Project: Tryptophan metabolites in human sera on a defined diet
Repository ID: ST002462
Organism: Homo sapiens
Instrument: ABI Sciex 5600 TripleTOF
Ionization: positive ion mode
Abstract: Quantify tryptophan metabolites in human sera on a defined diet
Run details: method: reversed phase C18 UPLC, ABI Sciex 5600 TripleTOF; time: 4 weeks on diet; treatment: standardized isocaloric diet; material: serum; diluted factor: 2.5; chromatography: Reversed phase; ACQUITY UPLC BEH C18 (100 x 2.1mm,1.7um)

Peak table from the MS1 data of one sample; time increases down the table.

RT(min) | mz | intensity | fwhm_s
17.60 | 129.103 | 1.6e2 | 11
17.63 | 68.016 | 9.7e2 | 14
17.63 | 184.093 | 3.5e2 | 9
17.63 | 359.340 | 2.8e2 | 7
17.63 | 354.345 | 2.5e2 | 7
17.63 | 293.174 | 1.5e2 | 32
17.63 | 199.118 | 1.3e2 | 16
17.63 | 351.223 | 1.0e2 | 11
17.71 | 185.138 | 2.2e2 | 11
17.71 | 280.197 | 1.5e2 | 25
17.71 | 323.186 | 1.1e2 | 16
17.71 | 311.220 | 8.7e1 | 11
17.71 | 221.140 | 8.6e1 | 14
17.71 | 157.102 | 8.1e1 | 14
17.75 | 353.310 | 1.2e3 | 9
17.75 | 429.376 | 9.3e2 | 7
17.75 | 239.264 | 7.1e2 | 9
17.75 | 419.369 | 5.5e2 | 71
17.75 | 436.398 | 4.2e2 | 14
17.75 | 257.278 | 2.7e2 | 11
17.75 | 463.482 | 1.6e2 | 11
17.75 | 395.380 | 1.6e2 | 90
17.75 | 391.405 | 1.3e2 | 11
17.75 | 309.242 | 1.0e2 | 14
17.75 | 341.240 | 7.4e1 | 18
17.79 | 350.296 | 1.7e2 | 21
17.79 | 367.403 | 1.0e2 | 16
17.83 | 283.019 | 1.2e3 | 11
17.83 | 198.206 | 3.4e2 | 14
17.83 | 212.225 | 3.3e2 | 14
17.83 | 278.243 | 1.9e2 | 18
17.83 | 310.348 | 1.6e2 | 14
17.83 | 215.150 | 1.6e2 | 18
17.83 | 327.294 | 1.2e2 | 9
17.86 | 67.033 | 8.2e2 | 92
17.86 | 309.170 | 6.6e1 | 23
17.90 | 160.633 | 1.1e3 | 11
17.90 | 270.311 | 7.3e2 | 14
17.90 | 301.290 | 5.3e2 | 11
17.90 | 184.189 | 3.0e2 | 14
17.90 | 226.242 | 2.7e2 | 11
17.90 | 234.120 | 2.4e2 | 16
17.90 | 170.172 | 2.2e2 | 9
17.90 | 339.246 | 2.0e2 | 7
17.90 | 115.974 | 1.9e2 | 32
17.90 | 61.011 | 1.4e2 | 23
17.90 | 229.168 | 1.3e2 | 41
17.90 | 289.169 | 1.1e2 | 12
17.94 | 357.345 | 9.5e2 | 9
17.94 | 53.016 | 4.4e2 | 28
17.94 | 365.345 | 1.7e2 | 37
17.94 | 340.331 | 1.4e2 | 14
17.94 | 181.146 | 1.4e2 | 16
17.94 | 115.104 | 9.2e1 | 28
17.98 | 432.413 | 9.6e1 | 28
18.02 | 221.179 | 1.2e3 | 9
18.02 | 269.258 | 1.1e3 | 9
18.02 | 235.195 | 8.2e2 | 9
18.02 | 361.211 | 7.1e2 | 9
18.02 | 207.160 | 4.0e2 | 9
18.02 | 223.193 | 3.1e2 | 14
18.02 | 167.124 | 3.0e2 | 11
18.02 | 151.162 | 2.7e2 | 14
18.02 | 177.182 | 2.6e2 | 14
18.02 | 191.199 | 2.0e2 | 14
18.02 | 209.177 | 2.0e2 | 9
18.02 | 249.215 | 1.9e2 | 30
18.02 | 153.106 | 1.7e2 | 14
18.02 | 161.112 | 1.7e2 | 18
18.02 | 469.449 | 1.7e2 | 32
18.02 | 193.143 | 1.6e2 | 30
18.02 | 229.242 | 1.5e2 | 28
18.02 | 179.126 | 1.1e2 | 28
18.02 | 469.385 | 8.9e1 | 18
18.02 | 57.056 | 6.6e1 | 18
18.06 | 279.265 | 7.8e2 | 16
18.06 | 475.438 | 7.2e2 | 16
18.06 | 491.434 | 6.9e2 | 16
18.06 | 397.433 | 4.7e2 | 23
18.06 | 277.247 | 3.3e2 | 28
18.06 | 487.417 | 2.8e2 | 25
18.06 | 435.405 | 2.3e2 | 44
18.06 | 475.398 | 2.3e2 | 25
18.06 | 496.478 | 1.9e2 | 16
18.06 | 297.316 | 1.5e2 | 16
18.06 | 371.272 | 1.3e2 | 21
18.06 | 257.203 | 1.0e2 | 9
18.06 | 417.387 | 1.0e2 | 28
18.06 | 265.133 | 9.6e1 | 21
18.09 | 394.345 | 8.6e2 | 14
18.09 | 413.374 | 2.8e2 | 18
18.09 | 90.514 | 1.5e2 | 28
18.09 | 452.444 | 1.3e2 | 46
18.09 | 494.451 | 1.2e2 | 14
18.09 | 103.964 | 1.2e2 | 23
18.09 | 352.341 | 1.2e2 | 18
18.09 | 140.001 | 1.1e2 | 28
18.09 | 386.360 | 1.1e2 | 21
18.09 | 372.363 | 1.1e2 | 16
18.09 | 185.134 | 1.0e2 | 30
18.09 | 268.135 | 9.8e1 | 23
18.09 | 253.209 | 9.8e1 | 23
18.09 | 51.013 | 9.1e1 | 23
18.09 | 84.051 | 8.2e1 | 23
18.09 | 296.296 | 7.8e1 | 21
18.13 | 214.204 | 8.3e2 | 9
18.13 | 220.205 | 1.9e2 | 87
18.13 | 167.160 | 8.7e1 | 18
18.17 | 124.098 | 8.4e2 | 71
18.17 | 427.301 | 5.9e2 | 23
18.17 | 108.090 | 5.6e2 | 76
18.17 | 236.192 | 4.9e2 | 18
18.17 | 195.123 | 3.2e2 | 57
18.17 | 136.125 | 2.7e2 | 69
18.17 | 443.392 | 2.2e2 | 16
18.17 | 391.405 | 1.6e2 | 18
18.17 | 136.075 | 1.6e2 | 69
18.17 | 188.074 | 1.4e2 | 78
18.17 | 94.073 | 1.2e2 | 28
18.17 | 99.977 | 1.1e2 | 28
18.17 | 97.961 | 9.0e1 | 28
18.17 | 70.996 | 8.0e1 | 18
18.21 | 343.830 | 1.1e3 | 51
18.21 | 457.409 | 8.9e2 | 12
18.21 | 279.192 | 7.6e2 | 34
18.21 | 367.381 | 7.2e2 | 12
18.21 | 305.193 | 7.2e2 | 30
18.21 | 184.093 | 6.4e2 | 21
18.21 | 261.177 | 6.4e2 | 18
18.21 | 436.398 | 4.5e2 | 23
18.21 | 291.302 | 3.7e2 | 9
18.21 | 317.306 | 2.7e2 | 18
18.21 | 381.420 | 2.5e2 | 23
18.21 | 301.179 | 2.4e2 | 37
18.21 | 493.451 | 2.4e2 | 46
18.21 | 453.416 | 2.3e2 | 16
18.21 | 273.201 | 2.3e2 | 37
18.21 | 279.125 | 2.1e2 | 23
18.21 | 297.278 | 2.0e2 | 67
18.21 | 239.117 | 2.0e2 | 32
18.21 | 474.417 | 2.0e2 | 28
18.21 | 373.319 | 2.0e2 | 46
18.21 | 420.372 | 1.9e2 | 76
18.21 | 371.147 | 1.8e2 | 57
18.21 | 325.312 | 1.8e2 | 16
18.21 | 405.326 | 1.7e2 | 41
18.21 | 199.115 | 1.6e2 | 51
18.21 | 457.346 | 1.6e2 | 28
18.21 | 171.118 | 1.4e2 | 23
18.21 | 143.973 | 1.4e2 | 41
18.21 | 158.978 | 1.3e2 | 14
18.21 | 150.041 | 1.3e2 | 21
18.21 | 283.210 | 1.3e2 | 18
18.21 | 479.399 | 1.3e2 | 37
18.21 | 257.276 | 1.2e2 | 16
18.21 | 414.375 | 1.2e2 | 18
18.21 | 253.171 | 7.9e1 | 16
18.25 | 341.346 | 1.6e2 | 16
18.25 | 100.965 | 1.4e2 | 28
18.25 | 393.257 | 1.4e2 | 16
18.25 | 327.118 | 1.2e2 | 21
18.25 | 164.161 | 1.1e2 | 41
18.25 | 347.340 | 1.0e2 | 16
18.25 | 178.179 | 8.8e1 | 69
18.29 | 477.417 | 1.5e2 | 16
18.29 | 388.300 | 7.9e1 | 28
18.32 | 299.294 | 5.6e2 | 16
18.32 | 394.380 | 2.5e2 | 14
18.32 | 290.236 | 2.4e2 | 18
18.32 | 367.219 | 1.5e2 | 64
18.32 | 351.293 | 1.4e2 | 46
18.36 | 335.166 | 1.2e3 | 30
18.36 | 489.420 | 6.5e2 | 30
18.36 | 449.420 | 6.5e2 | 21
18.36 | 338.383 | 6.4e2 | 34
18.36 | 357.192 | 5.0e2 | 21
18.36 | 431.406 | 4.7e2 | 11
18.36 | 322.804 | 4.6e2 | 11
18.36 | 329.311 | 4.1e2 | 44
18.36 | 473.416 | 3.8e2 | 41
18.36 | 433.422 | 3.4e2 | 41
18.36 | 442.356 | 3.2e2 | 32
18.36 | 349.227 | 3.1e2 | 34
18.36 | 371.405 | 3.0e2 | 37
18.36 | 352.214 | 3.0e2 | 16
18.36 | 350.289 | 2.9e2 | 11
18.36 | 383.343 | 2.9e2 | 41
18.36 | 255.226 | 2.8e2 | 34
18.36 | 407.367 | 2.7e2 | 11
18.36 | 205.108 | 2.7e2 | 94
18.36 | 455.373 | 2.7e2 | 11
18.36 | 371.361 | 2.6e2 | 57
18.36 | 315.214 | 2.6e2 | 39
18.36 | 469.388 | 2.6e2 | 18
18.36 | 384.373 | 2.6e2 | 9
18.36 | 336.320 | 2.5e2 | 48
18.36 | 356.338 | 2.5e2 | 57
18.36 | 167.051 | 2.4e2 | 23
18.36 | 401.354 | 2.4e2 | 39
18.36 | 341.136 | 2.4e2 | 74
18.36 | 399.360 | 2.3e2 | 21
18.36 | 363.122 | 2.3e2 | 28
18.36 | 432.409 | 2.3e2 | 25
18.36 | 383.219 | 2.2e2 | 14
18.36 | 307.188 | 2.0e2 | 23
18.36 | 365.184 | 1.9e2 | 23
18.36 | 295.262 | 1.8e2 | 11
18.36 | 404.366 | 1.8e2 | 28
18.36 | 435.399 | 1.8e2 | 18
18.36 | 380.214 | 1.7e2 | 21
18.36 | 381.240 | 1.7e2 | 18
18.36 | 321.279 | 1.7e2 | 44
18.36 | 278.244 | 1.7e2 | 28
18.36 | 295.186 | 1.7e2 | 57
18.36 | 369.235 | 1.7e2 | 55
18.36 | 269.278 | 1.7e2 | 14
18.36 | 280.196 | 1.7e2 | 51
18.36 | 311.185 | 1.6e2 | 57
18.36 | 433.384 | 1.5e2 | 28
18.36 | 477.371 | 1.5e2 | 21
18.36 | 413.235 | 1.5e2 | 14
18.36 | 316.219 | 1.5e2 | 23
18.36 | 403.407 | 1.5e2 | 71
18.36 | 251.154 | 1.4e2 | 37
18.36 | 262.181 | 1.4e2 | 9
18.36 | 370.304 | 1.4e2 | 18
18.36 | 355.153 | 1.4e2 | 23
18.36 | 311.218 | 1.3e2 | 18
18.36 | 253.282 | 1.3e2 | 16
18.36 | 306.195 | 1.3e2 | 30
18.36 | 403.371 | 1.3e2 | 28
18.36 | 257.205 | 1.3e2 | 18
18.36 | 242.313 | 1.2e2 | 41
18.36 | 222.173 | 1.0e2 | 25
18.36 | 257.168 | 9.1e1 | 32
18.40 | 417.425 | 5.6e2 | 21
18.40 | 334.203 | 4.3e2 | 14
18.40 | 324.365 | 4.1e2 | 16
18.40 | 471.404 | 4.1e2 | 14
18.40 | 461.383 | 3.5e2 | 16
18.40 | 378.392 | 2.8e2 | 16
18.40 | 342.203 | 1.7e2 | 21
18.40 | 378.279 | 1.2e2 | 14
18.40 | 303.176 | 1.0e2 | 30
18.40 | 155.158 | 6.6e1 | 25
18.44 | 221.251 | 1.1e3 | 11
18.44 | 319.233 | 1.1e3 | 14
18.44 | 169.140 | 1.1e3 | 11
18.44 | 153.179 | 1.1e3 | 11
18.44 | 393.250 | 1.1e3 | 16
18.44 | 157.138 | 1.0e3 | 11
18.44 | 175.166 | 9.7e2 | 14
18.44 | 189.184 | 9.0e2 | 11
18.44 | 149.147 | 7.5e2 | 11
18.44 | 247.267 | 6.8e2 | 11
18.44 | 143.120 | 6.6e2 | 11
18.44 | 239.228 | 6.4e2 | 11
18.44 | 377.388 | 6.2e2 | 14
18.44 | 495.468 | 5.3e2 | 32
18.44 | 221.214 | 5.0e2 | 14
18.44 | 167.197 | 5.0e2 | 11
18.44 | 139.125 | 4.6e2 | 11
18.44 | 262.439 | 4.4e2 | 11
18.44 | 153.142 | 4.1e2 | 14
18.44 | 487.409 | 4.1e2 | 14
18.44 | 461.246 | 3.8e2 | 11
18.44 | 129.103 | 3.7e2 | 11
18.44 | 477.455 | 3.5e2 | 28
18.44 | 125.107 | 3.1e2 | 16
18.44 | 183.193 | 2.6e2 | 11
18.44 | 496.403 | 2.6e2 | 18
18.44 | 349.329 | 2.3e2 | 51
18.44 | 177.182 | 2.2e2 | 16
18.44 | 335.207 | 2.2e2 | 9
18.44 | 365.243 | 2.1e2 | 14
18.44 | 417.353 | 1.8e2 | 23
18.44 | 448.408 | 1.6e2 | 32
18.44 | 187.080 | 1.4e2 | 57
18.44 | 213.207 | 1.4e2 | 23
18.44 | 191.200 | 1.2e2 | 11
18.44 | 266.208 | 1.1e2 | 28
18.44 | 277.172 | 7.2e1 | 30
18.48 | 167.160 | 9.9e2 | 11
18.48 | 181.178 | 9.7e2 | 11
18.48 | 163.165 | 8.9e2 | 11
18.48 | 161.149 | 8.6e2 | 11
18.48 | 179.198 | 7.7e2 | 11
18.48 | 151.126 | 6.7e2 | 11
18.48 | 147.131 | 6.7e2 | 14
18.48 | 491.432 | 6.4e2 | 16
18.48 | 95.093 | 5.7e2 | 11
18.48 | 165.180 | 5.7e2 | 14
18.48 | 109.111 | 5.6e2 | 11
18.48 | 135.129 | 5.4e2 | 11
18.48 | 155.122 | 5.0e2 | 11
18.48 | 133.114 | 4.9e2 | 11
18.48 | 55.045 | 4.9e2 | 14
18.48 | 83.091 | 4.8e2 | 11
18.48 | 52.021 | 4.6e2 | 14
18.48 | 197.211 | 4.6e2 | 11
18.48 | 123.128 | 4.5e2 | 11
18.48 | 91.061 | 4.4e2 | 14
18.48 | 121.112 | 4.3e2 | 14
18.48 | 341.202 | 3.7e2 | 14
18.48 | 203.202 | 3.5e2 | 21
18.48 | 81.076 | 3.3e2 | 11
18.48 | 119.096 | 3.1e2 | 9
18.48 | 150.143 | 2.8e2 | 83
18.48 | 137.109 | 2.7e2 | 11
18.48 | 151.163 | 2.7e2 | 16
18.48 | 137.145 | 2.7e2 | 14
18.48 | 401.391 | 1.9e2 | 21
18.48 | 445.393 | 1.3e2 | 41
18.48 | 335.259 | 1.2e2 | 18
18.48 | 309.242 | 1.2e2 | 69
18.48 | 298.310 | 1.2e2 | 34
18.52 | 441.353 | 9.5e2 | 30
18.52 | 393.344 | 5.5e2 | 32
18.52 | 385.360 | 4.0e2 | 23
18.52 | 313.183 | 3.1e2 | 41
18.52 | 447.403 | 2.9e2 | 34
18.52 | 387.234 | 2.7e2 | 23
18.52 | 451.434 | 2.5e2 | 64
18.52 | 435.435 | 2.0e2 | 41
18.52 | 451.358 | 1.6e2 | 12
18.52 | 301.112 | 1.5e2 | 32
18.52 | 375.334 | 1.5e2 | 32
18.52 | 371.213 | 1.5e2 | 21
18.52 | 355.113 | 1.3e2 | 30
18.52 | 389.314 | 1.0e2 | 34
18.52 | 455.329 | 6.9e1 | 28
18.55 | 494.425 | 5.2e2 | 9
18.55 | 367.344 | 2.8e2 | 39
18.55 | 387.230 | 2.6e2 | 18
18.55 | 355.331 | 2.3e2 | 44
18.55 | 385.228 | 2.1e2 | 60
18.55 | 415.408 | 1.7e2 | 21
18.55 | 217.219 | 1.5e2 | 23
18.55 | 405.420 | 1.4e2 | 28
18.55 | 251.210 | 1.4e2 | 32
18.55 | 296.330 | 1.3e2 | 12
18.55 | 262.183 | 1.2e2 | 16
18.55 | 293.244 | 1.2e2 | 51
18.55 | 267.152 | 1.2e2 | 41
18.59 | 313.290 | 1.1e3 | 9
18.59 | 375.274 | 8.6e2 | 9
18.59 | 421.384 | 2.9e2 | 69
18.59 | 284.326 | 2.0e2 | 41
18.59 | 496.477 | 1.9e2 | 23
18.59 | 255.229 | 1.6e2 | 30
18.59 | 249.212 | 1.6e2 | 48
18.59 | 275.196 | 1.5e2 | 44
18.59 | 195.159 | 1.2e2 | 41
18.59 | 227.225 | 1.2e2 | 28
18.59 | 329.199 | 1.0e2 | 16
18.59 | 329.814 | 9.5e1 | 23
18.59 | 185.135 | 9.5e1 | 44
18.63 | 468.439 | 1.7e2 | 11
18.63 | 350.295 | 1.3e2 | 18
18.63 | 285.313 | 1.3e2 | 39
18.63 | 222.175 | 1.2e2 | 28
18.63 | 182.981 | 8.7e1 | 23
18.63 | 302.179 | 8.0e1 | 21
18.67 | 467.433 | 3.0e2 | 25
18.67 | 413.378 | 1.2e2 | 18
18.71 | 291.303 | 1.8e2 | 11
18.71 | 391.403 | 1.5e2 | 18
18.71 | 496.470 | 1.5e2 | 41
18.71 | 341.313 | 1.4e2 | 28
18.71 | 377.426 | 1.2e2 | 23
18.71 | 400.368 | 1.0e2 | 16
18.71 | 310.345 | 9.3e1 | 16
18.71 | 242.311 | 7.9e1 | 23
18.75 | 253.246 | 1.1e2 | 21
18.75 | 351.221 | 1.1e2 | 57
18.78 | 429.297 | 2.8e2 | 46
18.78 | 429.369 | 1.7e2 | 28
18.78 | 356.340 | 1.4e2 | 28
18.78 | 213.136 | 1.2e2 | 34
18.78 | 181.102 | 9.5e1 | 16
18.78 | 179.126 | 8.1e1 | 25
18.78 | 297.203 | 8.1e1 | 25
18.82 | 264.271 | 8.3e2 | 16
18.82 | 211.192 | 3.5e2 | 16
18.82 | 337.211 | 3.0e2 | 12
18.82 | 197.175 | 2.7e2 | 14
18.82 | 97.108 | 1.8e2 | 16
18.82 | 313.312 | 1.8e2 | 14
18.82 | 334.201 | 1.5e2 | 18
18.82 | 357.195 | 1.3e2 | 12
18.82 | 293.175 | 1.3e2 | 39
18.82 | 283.209 | 1.2e2 | 48
18.82 | 295.263 | 1.1e2 | 23
18.82 | 336.823 | 1.1e2 | 16
18.82 | 221.213 | 8.7e1 | 14
18.82 | 115.104 | 8.2e1 | 46
18.82 | 257.277 | 7.5e1 | 41
18.82 | 271.219 | 7.0e1 | 21
18.86 | 251.229 | 6.2e2 | 21
18.86 | 357.345 | 3.7e2 | 16
